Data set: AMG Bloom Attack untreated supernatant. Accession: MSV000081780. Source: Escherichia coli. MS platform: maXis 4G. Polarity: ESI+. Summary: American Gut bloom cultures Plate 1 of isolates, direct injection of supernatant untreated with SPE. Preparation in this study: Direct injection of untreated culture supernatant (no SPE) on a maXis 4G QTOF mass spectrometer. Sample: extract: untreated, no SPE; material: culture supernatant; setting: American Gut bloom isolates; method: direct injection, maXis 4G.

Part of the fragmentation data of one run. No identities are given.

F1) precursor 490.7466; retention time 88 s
84.044;4, 84.081;4, 86.096;4, 110.071;13, 116.070;13, 120.082;3, 129.101;11, 176.120;4, 182.045;3, 229.156;14, 244.130;6, 245.131;5, 261.124;5, 263.072;4, 360.689;100, 361.189;40, 361.690;9, 488.253;4

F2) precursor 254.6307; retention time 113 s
84.008;5, 84.044;100, 86.095;21, 96.045;5, 110.072;75, 111.075;7, 120.081;5, 141.064;12, 143.120;11, 169.062;10, 181.102;6, 197.129;5, 199.111;7, 209.107;8, 210.104;7, 227.114;43, 228.115;9, 251.152;9

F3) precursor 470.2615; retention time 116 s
82.065;3, 84.043;2, 110.069;4, 130.051;5, 147.076;13, 153.137;5, 163.120;3, 181.100;2, 181.134;29, 182.135;3, 209.129;13, 210.131;2, 227.110;4, 229.154;4, 244.130;100, 245.132;8, 452.250;7, 467.183;3

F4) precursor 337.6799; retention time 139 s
84.044;7, 84.082;2, 86.095;3, 101.071;3, 120.080;5, 130.050;19, 136.075;11, 143.118;66, 144.122;7, 147.077;20, 171.114;17, 227.105;11, 233.130;18, 234.133;3, 244.129;100, 245.133;10, 261.123;12, 268.166;4

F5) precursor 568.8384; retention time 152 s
84.080;2, 86.097;4, 115.087;4, 129.103;7, 133.061;3, 198.124;5, 213.088;7, 226.119;18, 228.171;2, 230.115;100, 231.117;11, 329.185;3, 339.204;7, 468.247;5

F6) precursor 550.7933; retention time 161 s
120.081;4, 127.086;5, 133.061;4, 136.076;30, 155.082;18, 183.150;11, 213.089;8, 217.135;13, 230.115;100, 231.118;10, 235.145;17, 245.130;9, 252.135;4, 263.140;10, 337.225;12, 360.193;5, 365.220;18, 366.222;4

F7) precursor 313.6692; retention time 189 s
86.095;24, 116.070;54, 117.076;6, 136.052;5, 160.051;8, 178.061;100, 179.066;11, 183.153;7, 185.069;8, 188.045;17, 206.057;61, 207.063;9, 217.081;5, 255.124;8, 273.134;82, 274.134;6, 301.131;39, 302.133;10

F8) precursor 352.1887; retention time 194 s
84.046;7, 86.096;4, 123.056;15, 137.106;5, 151.085;3, 161.105;4, 164.096;3, 179.119;89, 180.124;4, 194.115;3, 195.117;3, 207.106;3, 225.127;2, 235.108;100, 236.110;13, 278.196;3, 306.168;4, 352.189;64

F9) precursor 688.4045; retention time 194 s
86.094;20, 136.076;23, 193.169;30, 211.147;20, 221.165;52, 229.155;51, 231.120;20, 244.129;83, 245.115;32, 249.161;99, 251.103;41, 319.168;29, 326.207;100, 327.210;40, 336.197;23, 344.181;50, 364.187;27, 440.254;86

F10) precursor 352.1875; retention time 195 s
96.081;4, 105.067;9, 120.063;3, 123.057;4, 137.107;6, 178.085;3, 179.118;61, 180.125;10, 194.118;14, 207.132;3, 221.130;4, 235.109;100, 236.112;13, 279.200;3, 306.148;3, 307.206;6, 329.038;3, 352.189;60

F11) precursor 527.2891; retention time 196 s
86.100;2, 145.066;4, 155.077;3, 172.077;25, 182.053;4, 183.068;3, 185.048;5, 200.071;100, 201.074;12, 207.104;3, 229.158;19, 271.145;23, 272.143;2, 299.140;43, 300.142;6, 315.139;3, 425.212;2, 527.283;4

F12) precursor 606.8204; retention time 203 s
86.094;7, 119.051;10, 120.082;14, 127.091;8, 136.076;86, 137.078;6, 155.081;26, 183.148;10, 213.086;9, 217.136;18, 230.114;100, 231.117;13, 245.127;7, 337.225;23, 365.224;26, 399.206;10, 472.243;10, 594.320;17

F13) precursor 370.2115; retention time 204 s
86.096;9, 116.070;3, 160.047;5, 178.060;57, 179.062;9, 183.150;7, 188.048;7, 205.074;4, 206.057;45, 211.145;16, 212.149;4, 229.154;51, 230.150;5, 231.090;3, 273.135;100, 274.138;9, 301.130;56, 302.135;8

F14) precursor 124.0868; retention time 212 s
79.056;6, 83.069;6, 84.957;19, 96.071;5, 124.089;100

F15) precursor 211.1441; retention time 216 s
86.095;9, 98.066;9, 121.077;37, 122.084;100, 135.086;15, 138.125;14, 142.064;8, 154.072;20, 167.013;12, 168.049;8, 169.078;13, 183.146;38, 187.027;7, 192.073;7, 193.076;23, 197.032;9, 209.128;11, 211.143;94

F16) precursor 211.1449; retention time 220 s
80.948;4, 86.103;8, 92.014;5, 98.058;7, 113.074;7, 122.086;14, 138.119;6, 141.101;6, 149.060;6, 151.148;4, 154.074;9, 155.157;5, 162.104;5, 164.026;5, 167.043;4, 169.077;11, 183.152;7, 211.142;100

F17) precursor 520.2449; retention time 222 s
86.100;6, 136.060;7, 207.043;4, 212.104;4, 219.077;5, 229.161;5, 240.083;6, 244.140;5, 317.082;4, 332.145;4, 358.140;7, 397.983;4, 414.683;4, 463.704;33, 464.205;14, 464.713;4, 465.233;4, 520.248;100

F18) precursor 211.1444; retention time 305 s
82.943;6, 84.958;8, 86.095;14, 108.916;6, 109.076;5, 114.094;4, 145.019;5, 154.066;4, 175.000;4, 183.149;12, 184.150;5, 211.147;100

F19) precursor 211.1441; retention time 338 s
86.096;27, 87.100;6, 110.064;7, 116.002;7, 125.068;4, 133.972;10, 150.068;9, 150.091;13, 151.910;9, 152.059;7, 154.077;16, 162.008;8, 164.083;7, 168.079;15, 178.035;8, 193.079;11, 211.143;100

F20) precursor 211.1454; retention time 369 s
83.089;6, 86.099;11, 94.064;6, 98.060;10, 111.117;5, 114.094;18, 129.066;5, 143.977;5, 150.072;5, 151.055;5, 153.104;5, 163.097;4, 168.065;5, 169.082;4, 184.067;9, 211.146;100

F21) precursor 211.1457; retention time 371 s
84.959;6, 86.095;19, 97.077;11, 98.058;15, 99.065;6, 110.043;15, 114.079;9, 114.093;17, 123.083;9, 133.967;7, 151.145;13, 154.068;18, 156.072;13, 168.077;25, 170.099;14, 183.093;11, 183.153;10, 211.143;100

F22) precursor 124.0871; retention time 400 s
83.056;1, 124.087;100

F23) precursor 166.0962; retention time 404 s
84.955;6, 120.079;59, 121.085;4, 124.056;14, 124.086;100, 124.134;12, 125.084;33, 126.078;14, 131.053;5, 139.120;6, 148.088;7, 149.070;7, 149.088;6, 162.004;6, 166.096;65

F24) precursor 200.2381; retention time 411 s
80.947;29, 82.943;8, 114.980;9, 121.042;10, 126.094;11, 132.051;13, 133.835;5, 140.152;10, 155.047;13, 160.069;21, 164.933;8, 177.957;11, 200.239;100

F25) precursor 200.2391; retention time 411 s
80.947;4, 82.946;7, 142.931;3, 152.101;7, 154.070;14, 192.021;5, 200.240;100

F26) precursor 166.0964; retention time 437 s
80.949;3, 84.044;8, 93.073;5, 103.044;4, 107.056;7, 120.078;24, 123.090;3, 124.086;71, 125.084;7, 126.063;3, 139.121;4, 148.085;3, 150.018;2, 150.090;3, 151.083;3, 166.098;100

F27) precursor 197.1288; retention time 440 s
80.949;20, 98.097;11, 113.921;7, 124.109;11, 137.111;10, 150.097;9, 154.075;11, 155.065;9, 156.075;9, 163.064;6, 174.973;13, 190.953;5, 197.125;100

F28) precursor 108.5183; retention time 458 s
108.051;100

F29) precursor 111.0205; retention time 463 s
79.998;9, 88.006;13, 97.010;100, 98.005;10, 106.012;28, 107.009;11

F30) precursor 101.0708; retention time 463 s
98.049;4, 101.070;100

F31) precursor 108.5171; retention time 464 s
86.006;86, 96.018;100

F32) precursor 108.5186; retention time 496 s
92.048;37, 98.510;100, 100.310;26

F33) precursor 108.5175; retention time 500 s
77.500;100

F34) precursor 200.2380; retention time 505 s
82.946;6, 85.101;7, 130.065;7, 141.081;9, 142.027;9, 147.098;7, 159.037;6, 170.063;6, 183.018;5, 200.240;100

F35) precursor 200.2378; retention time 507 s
80.947;26, 128.927;4, 170.972;6, 185.966;7, 187.963;7, 200.235;100

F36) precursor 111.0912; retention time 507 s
82.998;18, 97.009;100, 98.008;17, 106.015;17, 107.004;12, 107.065;9, 109.021;14, 111.090;72

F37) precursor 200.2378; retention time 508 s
85.102;5, 98.036;8, 118.001;6, 120.002;7, 123.085;7, 132.954;7, 132.996;6, 140.080;5, 140.094;5, 157.079;5, 173.110;6, 177.983;4, 181.089;4, 200.240;100

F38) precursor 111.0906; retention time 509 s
88.006;54, 88.999;11, 93.047;9, 97.010;92, 98.000;6, 106.015;100, 107.015;26, 109.020;12, 111.092;80

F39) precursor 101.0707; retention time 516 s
98.009;12, 101.070;100

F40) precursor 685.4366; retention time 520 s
164.008;4, 186.126;3, 206.140;2, 211.208;2, 221.042;2, 281.133;2, 284.089;2, 291.194;2, 307.113;2, 359.037;2, 400.748;2, 410.948;2, 420.792;2, 547.477;2, 548.480;2, 552.330;2, 563.432;2, 685.439;100

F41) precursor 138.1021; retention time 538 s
80.046;5, 81.068;10, 92.050;8, 96.078;10, 97.076;10, 109.066;9, 110.061;19, 118.064;10, 120.064;9, 121.065;18, 123.068;11, 138.099;100

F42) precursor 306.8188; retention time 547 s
80.949;100, 82.942;22, 87.057;11, 116.041;12, 137.058;18, 138.906;11, 177.043;8, 184.895;10, 190.105;14, 190.894;7, 191.898;9, 205.158;8, 210.057;9, 225.101;19, 265.090;8, 273.022;8, 289.082;8, 305.156;40

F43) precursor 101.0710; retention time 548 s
100.059;10, 100.074;19, 100.941;6, 101.070;100, 101.106;8

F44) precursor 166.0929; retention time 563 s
79.054;3, 80.948;7, 83.060;3, 95.062;3, 103.055;4, 107.050;8, 120.081;100, 121.083;16, 124.088;79, 125.080;6, 131.055;3, 148.086;4, 149.063;4, 166.097;94

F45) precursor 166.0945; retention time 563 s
79.061;3, 80.943;4, 82.946;3, 83.061;4, 84.046;2, 84.958;3, 103.057;3, 107.058;6, 111.094;2, 120.079;85, 121.088;14, 124.087;63, 124.120;2, 125.080;13, 148.089;2, 149.062;6, 150.113;2, 166.097;100

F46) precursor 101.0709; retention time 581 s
101.070;100, 101.111;14

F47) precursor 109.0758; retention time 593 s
82.065;5, 109.076;100

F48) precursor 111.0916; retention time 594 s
82.066;8, 83.061;8, 97.011;14, 106.015;9, 111.090;100

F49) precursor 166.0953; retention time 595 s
80.956;3, 80.984;3, 83.058;7, 84.043;5, 84.082;4, 103.053;8, 107.048;2, 109.074;7, 120.080;75, 121.085;7, 123.093;3, 124.086;88, 125.088;9, 132.063;5, 137.104;3, 148.086;21, 148.116;2, 166.098;100

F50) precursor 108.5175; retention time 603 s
78.000;5, 86.006;7, 87.004;100, 88.008;3, 89.004;2, 90.042;2, 93.951;3, 95.010;6, 95.964;3, 96.009;82, 97.010;14, 98.015;8, 99.948;7, 100.941;2, 101.006;2, 104.016;2, 105.015;15, 106.015;10

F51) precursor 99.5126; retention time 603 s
74.936;4, 77.997;3, 79.001;4, 87.005;59, 88.004;31, 88.021;6, 88.086;6, 89.000;12, 90.010;4, 90.948;15, 96.009;32, 96.943;4, 97.011;100, 98.007;18

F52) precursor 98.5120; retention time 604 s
77.999;4, 79.017;3, 86.009;6, 87.005;71, 88.003;10, 89.001;2, 90.949;4, 95.011;6, 96.010;100, 97.009;37

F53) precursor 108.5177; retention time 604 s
77.997;3, 86.007;8, 87.004;100, 95.011;6, 96.010;70, 99.013;3, 105.014;14, 106.020;4

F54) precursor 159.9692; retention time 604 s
89.964;31, 90.946;11, 97.971;12, 113.966;17, 115.977;13, 117.957;25, 124.953;13, 128.941;14, 130.966;12, 131.976;34, 132.993;11, 133.988;18, 135.974;11, 141.960;23, 147.973;13, 148.969;11, 150.959;34, 159.968;100

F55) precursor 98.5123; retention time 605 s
77.999;6, 87.004;93, 88.023;2, 90.947;6, 95.010;4, 96.010;100, 97.009;13

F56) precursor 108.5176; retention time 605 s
77.000;2, 77.999;7, 86.006;8, 87.004;100, 95.013;5, 96.009;88, 105.014;9

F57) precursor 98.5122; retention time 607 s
77.998;13, 86.008;3, 87.005;100, 88.006;6, 90.948;9, 95.013;6, 96.009;99, 97.009;6

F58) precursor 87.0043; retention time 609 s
84.018;41, 87.005;100

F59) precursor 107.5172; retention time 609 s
86.007;62, 87.003;94, 88.003;11, 88.933;27, 92.050;7, 92.073;12, 92.890;8, 93.015;20, 95.012;100, 96.010;26, 96.042;13, 97.015;13, 97.031;13, 99.014;8, 99.948;10, 104.016;36

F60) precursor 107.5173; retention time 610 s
83.995;6, 86.006;100, 87.003;23, 88.932;8, 93.023;14, 95.013;58, 95.044;7, 96.011;28, 96.073;4, 97.006;8, 97.028;8, 98.951;5, 104.016;13
